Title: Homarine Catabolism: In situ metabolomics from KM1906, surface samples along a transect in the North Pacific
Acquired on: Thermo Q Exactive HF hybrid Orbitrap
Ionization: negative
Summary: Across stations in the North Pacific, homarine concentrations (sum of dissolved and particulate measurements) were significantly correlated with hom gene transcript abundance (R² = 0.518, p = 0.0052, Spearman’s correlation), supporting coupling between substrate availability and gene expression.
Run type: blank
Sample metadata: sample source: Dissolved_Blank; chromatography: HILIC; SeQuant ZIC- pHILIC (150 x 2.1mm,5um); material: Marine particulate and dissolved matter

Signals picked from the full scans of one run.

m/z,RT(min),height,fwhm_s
492.879,14.45,1.2e5,16
434.826,14.45,9.6e4,9
254.894,14.45,9.5e4,9
232.874,14.45,6.2e4,14
99.019,14.46,8.8e4,21
146.072,14.46,7.6e4,10
149.046,14.46,6.9e4,5
61.115,14.48,2.0e5,36
175.936,14.48,1.5e5,13
338.855,14.48,8.6e4,13
184.991,14.49,1.0e5,13
328.965,14.49,7.2e4,9
398.861,14.49,6.4e4,8
71.013,14.49,6.1e4,13
120.937,14.49,4.7e4,7
296.922,14.51,9.1e4,17
152.917,14.53,1.4e5,27
95.951,14.53,6.3e4,11
135.035,14.53,5.5e4,24
272.922,14.54,1.4e5,9
271.925,14.54,1.2e5,25
274.897,14.54,9.1e4,8
192.910,14.54,8.7e4,18
93.008,14.54,6.6e4,9
158.016,14.54,5.1e4,8
330.892,14.56,1.2e5,20
254.911,14.56,9.5e4,8
378.871,14.56,6.8e4,7
95.975,14.57,9.1e4,41
456.849,14.57,8.0e4,5
143.071,14.57,4.5e4,15
66.009,14.59,1.5e5,8
314.889,14.59,9.4e4,16
224.906,14.60,1.3e5,10
230.013,14.60,9.8e4,8
206.163,14.60,4.5e4,7
113.060,14.60,4.5e4,6
336.871,14.62,5.1e4,7
100.039,14.64,5.6e4,11
187.062,14.67,6.4e4,9
72.008,14.67,4.7e4,10
150.937,14.67,4.4e4,25
120.056,14.68,2.6e5,6
235.953,14.68,2.2e5,24
105.045,14.68,2.0e5,6
122.035,14.68,1.4e5,17
212.240,14.68,1.3e5,11
233.924,14.68,8.7e4,26
144.056,14.68,8.4e4,24
149.046,14.68,7.6e4,14
202.073,14.68,5.8e4,8
234.932,14.70,1.3e5,36
96.968,14.70,1.2e5,16
61.036,14.70,8.4e4,8
228.932,14.73,2.3e5,34
262.908,14.73,7.7e4,22
337.898,14.73,6.6e4,15
292.892,14.75,9.9e4,30
216.921,14.75,5.4e4,9
121.043,14.75,4.0e4,15
174.954,14.76,2.0e5,34
188.939,14.76,1.9e5,56
310.902,14.76,1.7e5,24
313.931,14.78,9.9e4,23
137.940,14.78,8.6e4,40
235.122,14.78,7.5e4,35
108.019,14.78,7.2e4,15
300.904,14.78,5.9e4,22
61.001,14.79,2.7e5,9
136.051,14.79,2.2e5,4
122.967,14.79,2.0e5,73
194.939,14.81,2.6e5,55
237.124,14.81,8.0e4,61
94.992,14.81,6.4e4,7
74.993,14.82,6.0e4,26
61.009,14.82,4.5e4,17
155.946,14.84,1.0e5,24
94.029,14.84,5.9e4,5
135.944,14.85,2.1e5,63
93.017,14.85,5.9e4,27
149.008,14.85,5.8e4,15
61.998,14.87,2.7e5,107
420.855,14.87,8.1e4,24
359.881,14.87,4.0e4,12
222.915,14.89,1.7e5,41
134.972,14.89,1.5e5,55
166.965,14.89,1.1e5,17
156.954,14.90,1.0e5,28
337.899,14.92,6.2e4,19
249.970,14.92,6.0e4,22
396.865,14.92,5.6e4,24
146.097,14.92,5.5e4,8
458.840,14.93,8.5e4,36
234.921,14.93,7.2e4,26
227.052,14.93,6.6e4,35
143.070,14.93,6.0e4,5
183.102,14.93,4.7e4,16
157.086,14.95,6.9e4,15
496.825,14.95,6.1e4,8
215.082,14.95,5.6e4,11
